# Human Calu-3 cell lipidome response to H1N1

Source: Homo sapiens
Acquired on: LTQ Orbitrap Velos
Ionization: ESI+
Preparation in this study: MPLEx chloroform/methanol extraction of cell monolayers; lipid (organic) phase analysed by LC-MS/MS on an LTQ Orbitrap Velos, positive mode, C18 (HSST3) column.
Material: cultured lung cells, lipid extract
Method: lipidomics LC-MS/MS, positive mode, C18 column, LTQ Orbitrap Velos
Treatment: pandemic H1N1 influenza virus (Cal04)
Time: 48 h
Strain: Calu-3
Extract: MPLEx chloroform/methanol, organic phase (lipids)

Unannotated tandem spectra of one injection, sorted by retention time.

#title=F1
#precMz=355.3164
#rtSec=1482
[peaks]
95.084=4,
97.100=3,
103.074=16,
104.077=6,
109.100=68,
121.100=2,
123.115=3,
127.110=4,
135.115=3,
147.114=3,
161.130=2,
189.162=3,
199.069=3,
245.222=3,
257.222=2,
266.995=16,
268.974=5,
285.005=100,
286.005=3,
295.191=16,
313.200=13,
320.298=5,
337.244=2,
339.032=3

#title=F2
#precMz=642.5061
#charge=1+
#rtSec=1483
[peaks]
97.100=7,
111.115=4,
117.089=11,
131.068=3,
133.084=100,
175.093=2,
177.109=26,
221.135=2,
299.291=2

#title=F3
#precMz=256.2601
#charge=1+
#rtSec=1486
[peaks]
111.055=5,
114.091=8,
137.101=5,
139.113=7,
140.088=4,
142.096=4,
150.147=5,
153.049=4,
156.164=5,
158.116=4,
160.198=5,
172.066=5,
184.025=5,
191.781=8,
195.109=9,
196.039=9,
198.117=29,
200.161=5,
206.194=4,
210.058=13,
211.098=4,
212.090=7,
213.104=6,
214.115=11,
215.102=8,
220.195=11,
238.162=100,
239.214=40

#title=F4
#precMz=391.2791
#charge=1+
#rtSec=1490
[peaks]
113.053=32,
133.104=5,
149.009=72,
167.053=16,
177.144=9,
195.056=22,
251.012=54,
261.026=22,
279.191=100,
285.318=12,
303.380=2,
329.371=3,
331.276=5,
355.202=2,
373.078=11,
374.159=3,
391.278=13

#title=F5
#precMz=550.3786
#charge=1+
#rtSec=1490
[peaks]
104.106=44,
184.071=100,
258.106=3,
367.315=2,
532.368=8,
550.379=17

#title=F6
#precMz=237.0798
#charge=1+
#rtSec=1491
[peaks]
116.966=77,
134.977=11,
152.987=3,
195.033=100,
237.080=6

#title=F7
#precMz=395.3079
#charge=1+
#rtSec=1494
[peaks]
123.125=7,
138.086=3,
165.170=3,
167.098=5,
211.224=4,
233.163=7,
255.160=5,
259.183=5,
275.073=4,
281.261=5,
285.036=3,
291.271=3,
293.129=5,
307.263=4,
319.128=5,
333.369=3,
335.200=18,
337.395=5,
339.262=12,
349.293=13,
350.298=7,
352.212=11,
353.380=3,
354.264=36,
359.262=10,
366.179=3,
377.208=100,
378.273=17

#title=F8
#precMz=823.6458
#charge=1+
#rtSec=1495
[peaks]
184.023=25,
377.138=16,
465.386=21,
545.347=21,
567.288=37,
572.549=20,
638.529=22,
643.402=15,
678.503=41,
682.413=15,
693.514=29,
695.341=23,
722.712=14,
725.616=43,
736.530=35,
738.395=48,
741.503=85,
756.070=46,
761.659=17,
763.472=25,
764.604=71,
765.523=18,
767.281=13,
780.340=18,
788.686=22,
805.544=100,
806.546=21,
814.482=31

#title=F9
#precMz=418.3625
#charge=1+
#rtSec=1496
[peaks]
208.123=9,
222.161=8,
223.097=16,
224.172=9,
283.292=6,
297.283=24,
298.197=10,
299.346=7,
328.022=7,
329.950=40,
331.072=10,
334.234=5,
340.073=9,
341.308=10,
343.265=5,
358.306=11,
365.285=8,
373.271=8,
375.219=7,
377.249=11,
382.418=18,
383.329=21,
388.262=8,
390.934=12,
400.471=100,
401.393=70,
402.240=7,
409.125=6

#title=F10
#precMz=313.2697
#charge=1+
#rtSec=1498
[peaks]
91.053=1,
95.084=11,
97.100=4,
103.074=2,
109.100=8,
111.043=1,
111.115=1,
117.089=1,
123.115=5,
125.131=1,
137.131=2,
149.130=1,
151.146=1,
165.161=1,
193.098=1,
221.224=1,
239.233=4,
253.191=1,
257.244=12,
313.269=100

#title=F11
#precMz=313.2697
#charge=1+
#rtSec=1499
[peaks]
109.076=17,
111.057=10,
123.140=20,
129.025=5,
137.091=15,
139.181=6,
151.197=5,
165.200=9,
187.198=3,
193.169=8,
195.087=6,
201.057=10,
205.100=31,
207.213=6,
211.270=3,
221.246=9,
229.112=4,
239.212=100,
241.219=6,
253.155=19,
254.260=5,
257.251=78,
258.310=4,
267.331=10,
271.151=3,
281.253=45,
295.203=53,
296.328=5

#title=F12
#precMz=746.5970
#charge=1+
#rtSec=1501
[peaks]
183.957=100,
339.395=7,
342.322=2,
381.268=9,
399.319=6,
547.380=13,
561.569=4,
569.338=7,
597.415=3,
605.616=34,
615.515=2,
661.327=4,
673.587=2,
686.450=5,
688.352=3,
690.418=3,
703.491=4,
710.379=3,
711.479=6,
712.569=3,
728.424=20,
729.551=37,
737.557=5

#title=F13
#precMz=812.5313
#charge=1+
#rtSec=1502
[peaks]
184.111=7,
208.013=100,
209.121=3,
444.685=3,
454.291=8,
548.531=4,
556.534=4,
605.601=72,
606.388=4,
626.662=7,
627.671=52,
640.562=3,
645.691=5,
714.725=58,
725.651=86,
726.363=4,
727.318=6,
732.648=5,
752.616=16,
753.695=14,
755.455=4,
756.548=6,
768.333=4,
779.638=4,
780.585=4,
783.469=3,
794.492=14,
795.454=4

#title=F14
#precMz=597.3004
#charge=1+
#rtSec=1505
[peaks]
165.097=10,
180.963=8,
219.149=24,
269.280=6,
281.326=6,
311.341=34,
331.129=7,
340.127=12,
341.190=12,
349.428=7,
367.420=7,
369.225=11,
387.236=32,
455.176=100,
481.401=14,
500.049=7,
509.407=13,
517.297=6,
522.463=7,
535.491=6,
537.504=15,
539.471=19,
541.339=13,
553.446=6,
578.443=20,
579.506=94,
580.527=56,
588.416=15

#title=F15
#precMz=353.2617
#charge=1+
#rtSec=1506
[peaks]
109.099=16,
123.135=17,
125.140=11,
127.086=6,
137.076=16,
151.187=43,
165.040=10,
191.196=10,
193.213=22,
207.133=8,
209.191=5,
221.212=6,
227.229=6,
233.253=14,
249.295=6,
263.250=4,
265.228=12,
287.223=6,
293.120=29,
295.108=5,
308.216=5,
309.364=12,
311.206=5,
317.239=36,
318.300=8,
334.215=7,
335.322=100,
336.248=7

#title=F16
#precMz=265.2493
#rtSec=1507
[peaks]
95.084=4,
97.064=1,
97.100=5,
107.084=1,
109.100=4,
111.079=2,
111.115=4,
121.099=3,
123.115=3,
125.094=1,
125.131=1,
127.110=1,
135.115=4,
137.131=2,
139.110=1,
141.125=1,
149.130=4,
151.146=2,
153.125=1,
163.146=2,
165.161=1,
177.161=1,
191.176=1,
222.973=20,
223.975=14,
224.976=1,
247.238=15,
265.249=100

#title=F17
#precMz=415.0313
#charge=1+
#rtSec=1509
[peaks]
255.279=3,
283.232=3,
295.171=3,
311.290=29,
312.341=4,
323.230=2,
326.960=100,
337.256=3,
341.271=3,
345.022=2,
351.398=10,
354.162=3,
355.312=26,
356.250=6,
369.315=4,
370.382=4,
371.178=5,
372.824=3,
374.134=3,
379.213=2,
380.229=3,
387.002=2,
387.927=3,
396.265=12,
397.314=34,
398.102=6,
399.143=6,
406.284=6

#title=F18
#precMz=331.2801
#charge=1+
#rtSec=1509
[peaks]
95.084=6,
98.983=73,
99.091=5,
108.043=47,
121.872=6,
175.013=9,
178.057=6,
203.103=20,
215.200=6,
261.823=7,
266.024=6,
273.204=5,
313.242=8,
313.325=100

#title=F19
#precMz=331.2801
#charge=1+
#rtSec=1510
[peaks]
193.085=8,
203.020=7,
253.053=11,
254.985=15,
256.192=2,
271.313=6,
289.212=2,
313.265=100,
314.191=7

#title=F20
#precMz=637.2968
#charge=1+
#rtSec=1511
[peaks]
184.070=35,
185.074=4,
337.018=7,
393.081=16,
469.110=4,
525.172=40,
581.234=100,
637.296=13

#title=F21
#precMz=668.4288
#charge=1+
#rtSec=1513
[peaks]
283.345=13,
336.213=10,
341.283=22,
356.748=12,
364.187=10,
375.738=11,
390.239=14,
412.152=29,
441.388=43,
483.311=13,
522.301=17,
527.383=24,
541.570=12,
543.554=14,
580.208=12,
607.160=10,
608.551=22,
609.823=33,
610.496=18,
613.243=75,
615.414=10,
625.569=15,
637.577=13,
638.589=11,
650.646=100,
651.562=32,
653.886=15,
659.609=12

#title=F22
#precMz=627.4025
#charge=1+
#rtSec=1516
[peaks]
203.247=11,
206.027=5,
295.198=6,
335.200=9,
341.353=100,
343.280=17,
369.163=6,
370.852=5,
381.333=5,
383.240=8,
395.432=15,
429.391=5,
437.190=6,
448.237=5,
457.411=5,
497.474=6,
503.259=6,
526.141=7,
529.171=5,
540.505=6,
545.143=7,
547.337=10,
565.554=9,
571.352=18,
581.856=19,
591.346=6,
609.456=20,
610.490=10

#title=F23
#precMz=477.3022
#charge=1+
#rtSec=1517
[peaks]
191.131=5,
197.908=6,
225.094=8,
301.205=10,
321.370=9,
337.390=16,
357.207=9,
378.260=5,
387.743=5,
403.483=13,
405.294=6,
416.490=6,
417.381=27,
418.290=7,
419.361=10,
421.272=9,
422.314=7,
432.720=24,
433.449=7,
435.277=59,
441.418=9,
445.244=6,
458.706=40,
459.390=100,
460.426=66,
464.374=8,
468.730=18,
470.658=6

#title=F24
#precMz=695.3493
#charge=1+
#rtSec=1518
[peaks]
100.963=8,
143.941=8,
184.070=100,
185.076=12,
288.245=8,
308.354=8,
371.121=9,
374.045=9,
465.105=9,
477.770=10,
506.346=25,
655.744=9,
676.353=9

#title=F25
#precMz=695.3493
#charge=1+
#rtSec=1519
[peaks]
184.099=19,
249.085=7,
383.282=7,
415.341=9,
417.167=7,
437.458=8,
438.218=11,
489.076=10,
492.365=11,
505.516=14,
506.386=34,
507.363=37,
510.455=11,
517.460=7,
535.525=9,
546.434=7,
568.381=8,
595.785=7,
597.604=29,
624.432=8,
637.557=12,
639.213=14,
652.310=15,
653.359=8,
659.446=10,
663.489=8,
677.318=100,
678.275=31

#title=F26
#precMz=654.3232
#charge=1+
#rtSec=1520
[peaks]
386.281=9,
398.304=16,
450.312=12,
455.261=9,
465.767=7,
482.578=9,
508.416=7,
521.457=8,
533.612=14,
540.335=7,
547.485=7,
555.095=15,
565.190=9,
569.009=14,
592.477=11,
593.834=11,
594.496=13,
596.508=40,
598.311=24,
608.755=7,
609.621=10,
610.439=8,
611.446=9,
618.304=19,
635.499=14,
636.466=80,
637.313=100,
638.089=15

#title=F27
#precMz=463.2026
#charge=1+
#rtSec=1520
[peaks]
207.972=4,
208.981=4,
222.973=5,
223.975=22,
224.976=100,
235.202=3,
459.171=7,
460.185=4,
461.186=23,
463.202=46

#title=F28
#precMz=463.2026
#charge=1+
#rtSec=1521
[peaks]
295.278=2,
375.319=2,
403.255=3,
419.198=3,
421.254=3,
427.193=3,
443.206=8,
444.397=7,
445.399=17,
446.253=3,
458.299=2,
459.277=10,
460.185=13,
461.221=100

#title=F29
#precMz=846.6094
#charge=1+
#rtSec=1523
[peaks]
121.933=5,
122.117=4,
140.083=4,
174.097=6,
184.070=100,
204.010=5,
264.815=5,
335.794=7,
408.282=5,
434.158=5,
661.598=8,
706.213=5,
846.618=92

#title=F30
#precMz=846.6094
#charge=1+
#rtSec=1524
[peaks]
371.304=4,
482.526=4,
494.078=4,
521.614=10,
562.430=6,
564.382=5,
567.978=3,
632.598=4,
658.613=4,
661.641=100,
662.246=8,
663.759=8,
679.564=4,
682.082=4,
705.562=10,
720.431=4,
759.659=12,
770.603=5,
787.761=6,
789.100=5,
793.597=4,
803.122=15,
810.679=4,
811.750=9,
814.723=5,
828.611=21,
829.593=11,
837.854=4

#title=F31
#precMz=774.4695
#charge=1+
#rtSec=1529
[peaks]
184.026=100,
184.903=5,
309.372=4,
355.373=3,
385.257=5,
390.139=6,
442.189=3,
459.488=8,
504.237=7,
539.611=4,
543.550=4,
553.034=4,
556.493=6,
557.525=7,
589.625=4,
631.330=9,
633.735=8,
671.224=4,
676.727=3,
686.531=8,
689.389=3,
700.588=6,
714.587=7,
715.454=15,
716.818=4,
731.696=10,
756.536=22,
757.577=16

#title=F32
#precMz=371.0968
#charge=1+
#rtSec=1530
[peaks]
129.040=5,
147.089=4,
195.003=4,
241.177=5,
259.134=17,
268.274=2,
294.979=3,
311.234=2,
329.042=18,
330.177=8,
353.112=10,
354.196=4,
355.095=100

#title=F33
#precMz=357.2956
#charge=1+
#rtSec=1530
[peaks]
95.084=10,
97.063=3,
97.100=7,
107.084=6,
109.100=9,
115.037=6,
121.099=18,
123.115=3,
135.115=17,
149.130=9,
163.145=4,
203.065=5,
227.922=46,
237.917=12,
247.238=13,
265.249=8,
265.937=4,
267.964=26,
276.812=9,
279.953=5,
285.005=5,
286.807=4,
287.002=21,
298.841=4,
316.853=100,
317.855=5,
326.848=20,
339.284=6

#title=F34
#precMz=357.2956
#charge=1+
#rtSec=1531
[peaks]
115.063=9,
133.037=2,
135.121=3,
151.144=2,
163.172=2,
191.146=3,
203.023=4,
227.120=5,
245.105=29,
247.197=21,
265.268=100,
269.009=3,
273.231=3,
283.242=64,
296.312=4,
297.138=8,
299.282=4,
315.205=3,
316.194=3,
321.161=3,
329.205=2,
339.270=96,
340.322=3

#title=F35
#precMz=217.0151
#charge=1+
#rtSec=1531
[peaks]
101.059=1,
111.042=3,
114.090=4,
115.049=1,
120.981=1,
138.991=4,
147.114=1,
155.068=12,
157.095=3,
158.945=1,
158.996=1,
171.114=1,
173.078=7,
174.969=1,
175.109=1,
175.982=1,
177.006=12,
187.001=3,
199.094=1,
217.015=100

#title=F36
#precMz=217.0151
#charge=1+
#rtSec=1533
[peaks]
111.045=7,
115.063=6,
129.051=7,
145.179=3,
147.123=3,
155.091=18,
157.013=100,
158.146=4,
159.014=2,
161.146=3,
171.205=4,
173.124=18,
175.123=4,
176.074=12,
185.121=2,
189.978=3,
199.095=21,
200.034=7

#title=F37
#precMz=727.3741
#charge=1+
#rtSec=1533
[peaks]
107.936=5,
109.100=4,
146.980=47,
184.070=20,
191.143=5,
195.099=13,
200.987=5,
209.987=4,
214.948=4,
219.171=13,
237.192=5,
242.112=6,
293.105=5,
449.212=5,
521.410=8,
543.394=100,
543.486=33,
544.397=52,
544.495=14,
548.840=4,
606.541=6,
667.471=16,
668.413=11,
668.469=11,
679.803=5,
719.353=5,
727.369=13

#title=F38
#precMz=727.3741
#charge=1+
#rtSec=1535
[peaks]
219.112=4,
365.394=2,
529.276=3,
539.340=5,
543.552=9,
544.615=2,
614.378=2,
626.158=2,
628.544=9,
633.450=2,
642.194=3,
664.525=4,
667.399=100,
668.433=56,
669.457=10,
677.298=3,
684.553=3,
690.978=5,
700.306=4,
708.577=10,
709.442=20,
710.488=8

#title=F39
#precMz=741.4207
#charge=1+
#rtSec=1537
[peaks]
146.980=55,
164.919=11,
170.054=21,
184.071=29,
219.171=100,
220.175=63,
224.975=7,
279.263=7,
303.162=22,
304.166=11,
463.202=8,
477.218=10,
521.323=24,
522.329=48,
523.334=8,
535.502=12,
536.504=13,
548.275=5,
549.268=16,
550.270=29,
557.487=8,
603.829=5,
611.784=5,
643.526=5,
659.274=7,
681.474=39,
682.476=25,
741.420=88

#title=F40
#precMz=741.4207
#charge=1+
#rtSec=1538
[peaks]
219.154=15,
220.198=9,
303.216=3,
311.356=3,
463.335=4,
484.273=4,
485.411=3,
495.550=2,
521.424=13,
522.386=32,
523.502=5,
549.361=4,
550.299=7,
612.709=3,
620.838=3,
643.677=2,
648.099=4,
656.593=4,
659.421=6,
681.570=100,
682.509=32,
683.651=7,
695.576=4,
697.567=4,
698.344=3,
722.637=10,
723.663=22,
724.469=8

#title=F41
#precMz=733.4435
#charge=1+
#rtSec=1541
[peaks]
164.968=5,
183.985=100,
184.890=17,
421.400=7,
477.316=6,
489.542=6,
532.419=9,
548.139=42,
588.398=6,
603.708=12,
604.431=74,
617.794=6,
621.604=5,
634.816=7,
635.687=12,
642.428=13,
647.999=5,
660.445=17,
673.515=8,
675.286=20,
677.363=16,
697.110=12,
698.415=21,
701.450=5,
715.521=37,
716.495=66,
719.531=7,
724.798=8

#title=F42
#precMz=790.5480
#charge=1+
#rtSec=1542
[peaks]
94.898=6,
184.071=100,
194.096=6,
195.077=5,
268.102=6,
319.102=6,
387.116=6,
394.905=6,
521.341=7,
605.543=12,
607.492=5,
647.670=6

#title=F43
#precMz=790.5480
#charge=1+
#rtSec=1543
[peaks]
463.917=3,
494.139=4,
505.175=4,
508.435=3,
534.465=3,
576.620=3,
591.415=7,
603.527=2,
605.625=100,
653.441=2,
705.250=6,
710.267=3,
713.725=2,
718.544=2,
731.531=11,
746.506=4,
747.721=6,
755.611=2,
772.376=14,
773.475=5,
781.405=5

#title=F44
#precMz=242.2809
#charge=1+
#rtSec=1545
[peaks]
84.045=4,
113.031=5,
118.114=9,
129.029=9,
136.001=9,
147.088=5,
154.007=7,
169.081=5,
184.137=5,
184.902=2,
197.090=3,
199.147=7,
200.142=8,
206.134=15,
207.126=23,
223.179=3,
224.092=100,
225.046=51

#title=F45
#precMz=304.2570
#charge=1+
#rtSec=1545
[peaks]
158.956=1,
171.824=1,
201.203=1,
212.234=2,
215.124=3,
224.974=3,
242.279=1,
243.936=1,
304.257=100

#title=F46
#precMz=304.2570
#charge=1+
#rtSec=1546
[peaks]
105.142=7,
107.085=16,
113.112=9,
132.054=6,
137.127=11,
155.069=9,
164.956=12,
174.208=18,
179.091=18,
190.098=16,
192.990=19,
195.005=17,
219.163=11,
227.923=14,
232.114=8,
240.161=21,
243.960=31,
245.078=16,
246.202=19,
248.186=6,
258.209=6,
259.253=7,
262.260=48,
268.026=6,
276.964=53,
286.282=86,
287.122=100,
288.285=9

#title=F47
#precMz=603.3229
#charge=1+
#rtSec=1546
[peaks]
91.053=3,
93.069=6,
95.084=23,
97.100=9,
107.084=3,
109.100=13,
111.115=4,
121.100=8,
123.115=7,
135.079=3,
135.115=7,
149.130=3,
165.029=8,
166.020=8,
183.039=62,
219.169=5,
220.175=2,
228.999=100,
242.143=2,
304.940=12,
313.297=2,
379.101=21,
384.194=2,
435.163=40,
505.653=2,
516.306=4,
524.573=2,
555.633=2

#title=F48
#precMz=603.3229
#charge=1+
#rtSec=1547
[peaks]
208.052=5,
242.185=3,
265.273=6,
283.882=4,
301.216=4,
311.105=3,
312.357=5,
336.313=3,
346.809=16,
410.335=3,
416.349=3,
435.185=100,
485.281=2,
487.405=6,
498.535=6,
516.340=10,
529.210=6,
540.490=3,
542.293=4,
543.633=6,
545.312=98,
546.188=3,
553.138=2,
566.796=3,
575.376=4,
585.225=37,
586.394=8,
594.263=6

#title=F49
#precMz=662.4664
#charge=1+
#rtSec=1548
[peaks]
183.985=100,
602.404=4,
604.566=5,
630.629=2,
635.531=2,
644.291=7,
645.195=4,
653.348=3

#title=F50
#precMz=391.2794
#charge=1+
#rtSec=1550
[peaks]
71.082=12,
113.142=31,
148.990=81,
167.035=22,
251.031=12,
261.218=19,
279.119=100,
335.252=3,
373.251=14,
374.291=5

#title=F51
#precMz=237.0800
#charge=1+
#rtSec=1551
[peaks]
116.966=81,
134.977=10,
152.987=3,
195.033=100,
227.922=2,
237.080=7
